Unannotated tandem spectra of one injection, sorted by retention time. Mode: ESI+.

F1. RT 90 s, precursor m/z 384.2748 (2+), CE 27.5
65.965,59.23
80.949,57.18
82.946,24.15
97.006,18.53
102.092,32.45
164.921,20.25
237.113,100.00
283.155,53.12
293.176,42.21
339.217,35.69

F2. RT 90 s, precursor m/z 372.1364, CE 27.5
80.949,100.00
83.050,43.60
97.006,39.23
97.009,44.73
98.985,62.55
174.993,52.49
210.944,23.16
225.113,25.10
251.000,29.10
344.259,26.37

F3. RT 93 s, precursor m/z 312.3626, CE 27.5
80.949,6.30
97.008,1.70
98.985,4.94
165.091,7.27
172.206,2.10
183.102,2.35
211.133,93.36
239.164,2.58
267.196,8.44
312.363,100.00

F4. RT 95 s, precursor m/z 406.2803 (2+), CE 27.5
66.042,21.14
66.044,100.00
80.948,32.47
82.946,19.48
97.007,36.30
164.921,82.52
185.081,25.95
222.879,36.30
223.064,15.69
527.758,14.01

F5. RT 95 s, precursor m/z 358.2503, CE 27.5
65.990,48.14
80.949,7.75
91.055,100.00
97.005,6.43
97.008,16.42
149.024,47.90
159.021,4.54
164.921,17.18
209.081,12.38
215.084,16.15

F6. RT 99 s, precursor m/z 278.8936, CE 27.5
57.071,24.65
80.949,50.83
87.045,3.74
90.977,6.63
97.008,4.29
149.024,100.00
164.921,5.81
167.034,4.60
191.070,11.93
209.081,22.91

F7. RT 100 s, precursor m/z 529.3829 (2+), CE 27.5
87.045,15.69
89.060,92.87
97.006,36.77
102.068,13.35
133.086,100.00
167.469,13.50
177.112,54.44
199.125,15.03
243.421,13.39
971.333,15.56

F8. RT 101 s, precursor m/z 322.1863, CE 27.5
80.949,32.69
90.977,16.87
97.007,100.00
145.123,18.46
159.140,16.39
164.921,20.14
180.896,18.04
187.097,23.24
268.839,20.37

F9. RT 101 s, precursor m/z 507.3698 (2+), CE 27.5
71.086,15.91
80.949,13.10
87.045,11.29
89.060,96.29
97.008,19.47
133.086,100.00
149.118,17.97
164.921,10.47
177.112,45.80
221.139,10.80

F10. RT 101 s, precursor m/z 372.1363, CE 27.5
57.071,94.19
80.948,87.26
82.945,63.72
90.977,52.69
97.008,95.51
98.985,100.00
174.993,64.89
281.212,93.16
309.205,55.27
327.078,66.46

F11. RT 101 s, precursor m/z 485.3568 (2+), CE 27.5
71.086,11.75
80.949,11.29
87.045,18.37
89.060,97.61
97.006,19.27
97.009,10.57
133.086,100.00
149.117,12.65
177.112,45.17
485.359,15.67

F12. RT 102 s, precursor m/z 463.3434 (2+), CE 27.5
66.493,53.47
71.086,14.78
80.949,17.43
87.045,14.06
89.060,95.90
97.008,16.83
133.086,100.00
149.118,10.72
177.113,32.98
221.139,14.33

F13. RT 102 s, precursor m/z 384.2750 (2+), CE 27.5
66.401,16.58
66.403,100.00
66.405,21.22
80.949,46.97
82.946,22.35
97.007,33.13
102.092,46.51
164.921,35.72
202.108,17.21
585.376,36.99

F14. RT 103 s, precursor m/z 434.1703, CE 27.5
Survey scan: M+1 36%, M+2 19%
68.064,26.32
80.948,90.62
82.946,38.48
97.006,52.00
97.009,42.90
149.143,26.83
164.921,100.00
222.880,31.30
235.731,27.10
306.852,33.13

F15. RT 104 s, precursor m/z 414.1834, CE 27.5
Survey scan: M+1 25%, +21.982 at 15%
80.949,100.00
82.946,57.08
90.977,43.46
97.008,83.45
120.053,32.76
164.921,66.21
289.916,26.39
327.079,67.82
384.342,32.76
404.995,31.76

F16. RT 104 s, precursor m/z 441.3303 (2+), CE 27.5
66.080,61.18
71.086,29.10
85.102,18.85
89.060,97.17
97.006,20.08
133.086,100.00
149.118,18.69
177.112,46.85
219.175,19.78
223.119,27.95

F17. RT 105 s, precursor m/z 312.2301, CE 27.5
73.029,8.01
80.949,16.68
97.007,23.74
98.985,100.00
155.047,33.27
159.042,20.66
172.206,10.46
211.110,15.49
211.133,40.76
215.105,6.15

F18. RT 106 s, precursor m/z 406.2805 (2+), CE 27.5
66.170,70.26
66.172,40.97
80.949,36.91
82.946,17.76
97.008,28.61
153.767,13.96
164.921,100.00
185.081,40.21
222.879,54.64
223.065,23.36

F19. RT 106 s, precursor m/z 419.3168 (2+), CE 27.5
65.930,100.00
65.932,20.23
71.086,37.45
80.949,26.59
85.102,19.78
89.060,92.68
97.005,20.35
97.009,28.74
133.086,90.23
177.112,39.06

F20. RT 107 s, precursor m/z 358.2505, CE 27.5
80.949,17.00
91.055,100.00
97.008,34.33
148.814,14.04
149.024,60.74
164.921,67.14
181.182,16.78
215.084,36.77
243.222,14.47
275.142,29.05

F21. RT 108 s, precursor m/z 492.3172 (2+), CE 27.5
80.948,90.23
89.060,60.40
90.977,51.56
97.009,100.00
164.921,83.25
288.922,43.21
306.852,91.50
483.436,38.70
511.330,41.72
872.174,37.40

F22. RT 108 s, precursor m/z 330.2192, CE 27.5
80.948,36.45
91.055,28.27
97.006,27.69
98.985,100.00
149.024,17.13
159.042,25.27
215.084,81.01
215.093,17.83
275.141,21.47
299.778,17.37

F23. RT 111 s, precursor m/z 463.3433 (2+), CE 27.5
66.465,21.39
66.467,13.13
71.086,20.40
80.949,12.06
85.102,23.40
89.060,94.29
133.086,100.00
155.099,12.73
177.112,37.40
221.139,15.27

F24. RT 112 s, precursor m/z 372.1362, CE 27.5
80.949,85.50
97.008,100.00
98.985,58.06
99.111,35.77
142.939,57.96
159.042,45.43
164.920,45.26
174.993,83.30
269.743,39.23
327.078,48.27

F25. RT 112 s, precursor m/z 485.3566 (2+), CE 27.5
80.949,15.67
89.060,100.00
97.008,47.09
102.092,25.93
124.081,18.37
133.086,92.19
149.117,20.36
164.921,17.02
177.113,29.79
614.818,18.48

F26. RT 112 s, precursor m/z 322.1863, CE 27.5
65.979,100.00
80.949,13.95
97.007,32.89
107.967,9.63
147.998,15.60
151.096,9.81
154.970,11.05
164.922,8.98
187.097,18.38
314.339,9.03

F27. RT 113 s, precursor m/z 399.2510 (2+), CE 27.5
57.071,28.15
65.659,100.00
80.949,28.52
97.008,32.71
101.097,31.52
143.011,13.13
164.921,16.85
199.073,49.85
231.078,22.36
299.162,15.75

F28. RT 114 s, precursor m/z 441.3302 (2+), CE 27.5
66.228,33.64
71.086,18.69
80.055,10.38
85.102,16.39
87.045,11.72
89.060,100.00
90.977,14.82
97.008,11.56
133.086,89.55
177.113,42.24

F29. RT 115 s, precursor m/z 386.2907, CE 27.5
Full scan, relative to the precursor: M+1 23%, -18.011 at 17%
80.949,89.89
82.946,54.25
97.006,92.87
97.009,53.91
102.092,36.11
164.921,69.73
182.967,33.28
327.078,100.00
334.801,35.16
347.255,34.16

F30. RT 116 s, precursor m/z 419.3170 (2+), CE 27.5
66.570,20.04
66.572,23.72
71.086,37.06
80.949,11.24
85.102,23.86
89.060,100.00
97.007,14.72
124.081,11.93
133.086,91.11
177.112,38.18

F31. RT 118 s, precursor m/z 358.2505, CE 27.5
55.014,14.15
81.086,15.81
82.946,16.06
90.977,15.25
91.055,100.00
97.008,61.43
149.024,48.68
164.921,66.75
215.083,44.68
275.141,27.03

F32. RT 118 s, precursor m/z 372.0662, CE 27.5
65.892,100.00
65.894,90.97
80.949,22.79
90.977,19.76
97.009,51.12
98.985,28.71
174.993,22.50
239.753,16.27
251.000,24.44
279.311,17.69

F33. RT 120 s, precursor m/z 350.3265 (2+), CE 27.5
66.401,20.08
66.404,93.51
66.406,33.11
80.949,32.06
82.946,18.03
89.060,59.47
90.977,16.85
97.008,39.36
151.097,100.00
164.921,92.19

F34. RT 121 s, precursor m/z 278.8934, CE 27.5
57.071,15.58
80.949,37.04
87.045,2.81
90.977,4.52
101.060,2.51
149.024,100.00
164.921,3.42
167.034,4.96
191.070,14.27
209.081,18.90

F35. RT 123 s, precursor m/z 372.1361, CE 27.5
80.949,71.29
90.977,57.28
97.006,100.00
97.009,76.90
98.985,91.31
173.214,40.80
174.993,71.73
262.017,36.57
262.277,36.28
327.079,95.41

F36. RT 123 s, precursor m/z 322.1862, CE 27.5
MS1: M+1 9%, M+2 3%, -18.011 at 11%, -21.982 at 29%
80.949,55.62
85.102,54.15
89.060,52.44
97.006,77.83
97.008,100.00
154.970,40.67
157.050,74.32
187.096,93.46
230.815,48.29
299.062,71.97

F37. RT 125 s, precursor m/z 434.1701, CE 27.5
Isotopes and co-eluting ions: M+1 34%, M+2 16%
63.075,18.85
80.949,19.31
97.008,51.22
136.149,20.70
164.921,100.00
197.882,19.08
223.064,39.09
279.808,20.53
299.061,27.59
426.454,24.55

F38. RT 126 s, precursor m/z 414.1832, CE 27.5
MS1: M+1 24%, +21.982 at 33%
80.948,74.85
82.945,28.00
90.977,42.55
97.006,37.30
97.008,59.96
153.898,24.56
164.921,32.06
262.315,26.98
327.078,100.00
369.125,27.76

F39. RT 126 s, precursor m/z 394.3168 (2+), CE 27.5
77.060,16.44
80.949,42.02
89.060,44.95
97.008,40.70
107.071,17.91
133.086,38.70
163.097,100.00
191.092,37.65
195.123,75.29
209.102,56.69

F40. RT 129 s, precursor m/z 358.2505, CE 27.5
80.949,21.23
91.055,100.00
97.008,43.04
111.957,13.75
149.024,49.93
164.921,70.70
177.923,12.49
197.971,13.60
215.084,51.86
318.122,13.56

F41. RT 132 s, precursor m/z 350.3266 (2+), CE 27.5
66.404,35.50
66.406,19.21
89.060,50.49
97.007,18.98
103.040,21.07
107.071,18.90
119.071,19.01
151.097,100.00
164.921,38.89
165.076,23.97

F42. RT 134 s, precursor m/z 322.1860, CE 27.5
79.002,30.62
80.949,92.92
89.060,34.99
97.007,100.00
148.134,30.71
155.071,35.64
157.050,46.31
187.097,63.62
281.757,34.55
299.062,43.58

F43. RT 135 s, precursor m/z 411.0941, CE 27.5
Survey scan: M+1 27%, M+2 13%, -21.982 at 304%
80.949,100.00
90.977,51.66
97.007,23.82
158.965,16.26
162.887,10.92
164.921,32.86
216.923,37.04
327.078,71.73
369.125,20.86
411.095,57.47

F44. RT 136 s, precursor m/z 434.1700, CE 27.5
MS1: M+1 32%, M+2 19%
56.014,13.44
72.894,13.09
80.948,32.32
90.977,20.01
97.007,100.00
164.921,42.77
182.995,14.90
192.177,12.51
259.979,15.75
419.195,16.22

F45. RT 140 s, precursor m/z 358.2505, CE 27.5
66.000,13.31
66.002,100.00
91.055,56.98
97.006,23.28
149.024,55.27
164.921,64.79
209.081,14.38
215.084,38.01
222.880,17.40
275.141,24.56

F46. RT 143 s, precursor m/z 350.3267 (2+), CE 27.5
65.661,86.52
65.663,27.83
89.060,40.33
90.977,22.18
97.008,29.49
119.071,17.94
151.097,100.00
164.921,37.89
165.076,15.86
224.877,18.80

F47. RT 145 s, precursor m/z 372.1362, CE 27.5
65.890,46.17
65.892,100.00
90.977,17.87
97.008,53.71
98.985,27.29
164.890,12.09
174.993,31.69
208.940,11.34
281.763,11.03
327.078,38.13

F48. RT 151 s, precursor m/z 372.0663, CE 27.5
72.090,35.62
89.061,50.39
97.006,61.18
97.009,71.88
98.985,100.00
133.086,34.86
174.993,73.34
189.852,36.23
298.121,35.69
327.078,67.97

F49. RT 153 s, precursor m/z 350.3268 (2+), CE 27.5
66.405,12.62
66.407,47.00
66.408,12.34
89.060,39.14
90.977,24.22
97.007,21.58
133.086,20.23
151.097,100.00
164.921,44.92
224.877,13.55

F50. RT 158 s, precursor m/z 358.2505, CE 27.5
91.055,100.00
97.007,42.77
149.024,52.98
159.021,17.54
164.921,90.23
215.083,25.29
222.879,22.18
275.141,31.03
325.771,15.48
334.971,13.90

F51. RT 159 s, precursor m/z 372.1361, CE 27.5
80.949,49.17
90.977,94.29
97.006,67.14
97.009,48.97
98.985,100.00
174.993,66.06
228.131,66.75
251.001,75.00
327.079,53.96
327.170,50.59

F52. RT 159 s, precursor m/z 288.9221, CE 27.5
80.949,1.99
90.977,100.00
97.006,4.06
97.009,3.13
164.921,2.78
220.063,1.80
220.935,16.66
239.124,1.82
252.232,2.01
267.115,1.84

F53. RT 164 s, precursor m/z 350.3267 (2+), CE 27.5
66.268,58.74
71.086,18.33
80.948,18.97
89.060,56.93
90.977,19.89
97.006,22.46
133.086,17.70
151.097,100.00
164.921,37.99
224.876,13.16

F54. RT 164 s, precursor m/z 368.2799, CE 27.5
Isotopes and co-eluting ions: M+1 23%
61.967,8.77
80.949,17.48
88.923,10.06
96.922,17.26
97.008,65.48
101.060,40.41
164.921,100.00
232.908,16.75
303.306,9.07
318.846,16.80

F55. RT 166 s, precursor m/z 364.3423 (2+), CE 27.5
57.071,19.26
65.778,100.00
65.780,30.93
80.949,18.46
89.060,46.41
90.977,49.05
97.007,47.68
151.097,80.37
164.921,26.42
306.852,89.21

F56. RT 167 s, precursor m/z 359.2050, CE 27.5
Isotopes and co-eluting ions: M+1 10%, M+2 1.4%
80.949,9.87
96.922,8.78
97.006,12.52
97.009,9.14
147.812,7.01
149.024,9.91
164.921,100.00
222.880,40.01
232.909,11.99
344.753,6.61

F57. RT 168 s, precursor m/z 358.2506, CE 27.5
90.978,18.55
91.055,100.00
97.008,28.98
149.024,41.43
159.021,17.74
164.921,73.88
215.083,60.40
222.880,28.86
275.141,14.34
306.166,13.13

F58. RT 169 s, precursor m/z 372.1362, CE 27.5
75.964,29.39
80.949,77.39
88.080,30.76
90.977,49.51
97.008,91.11
98.985,100.00
159.042,43.70
174.992,40.97
283.263,35.69
327.078,68.46

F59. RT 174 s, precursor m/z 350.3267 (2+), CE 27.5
57.071,17.08
66.001,17.15
66.003,37.60
71.086,14.40
80.948,12.84
89.060,36.57
90.977,16.44
133.086,14.62
151.097,100.00
164.921,40.21

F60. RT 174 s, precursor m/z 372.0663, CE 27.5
55.973,35.11
82.946,49.63
91.058,56.64
97.006,74.32
97.009,73.34
97.075,34.03
98.985,100.00
174.993,60.84
290.300,36.60
327.078,97.41

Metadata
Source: Homo sapiens
MS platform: Thermo Q Exactive Orbitrap
Preparation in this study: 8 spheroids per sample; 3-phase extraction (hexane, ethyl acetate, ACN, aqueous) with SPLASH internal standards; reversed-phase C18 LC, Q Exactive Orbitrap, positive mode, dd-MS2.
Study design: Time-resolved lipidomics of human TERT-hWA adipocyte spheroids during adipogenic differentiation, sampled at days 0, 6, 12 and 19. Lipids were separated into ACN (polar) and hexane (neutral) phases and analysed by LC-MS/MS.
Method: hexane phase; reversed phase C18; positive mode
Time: day 19
Strain: TERT-hWA
Extract: hexane phase
Material: Adipocyte spheroids
Treatment: adipogenic differentiation cocktail
Project: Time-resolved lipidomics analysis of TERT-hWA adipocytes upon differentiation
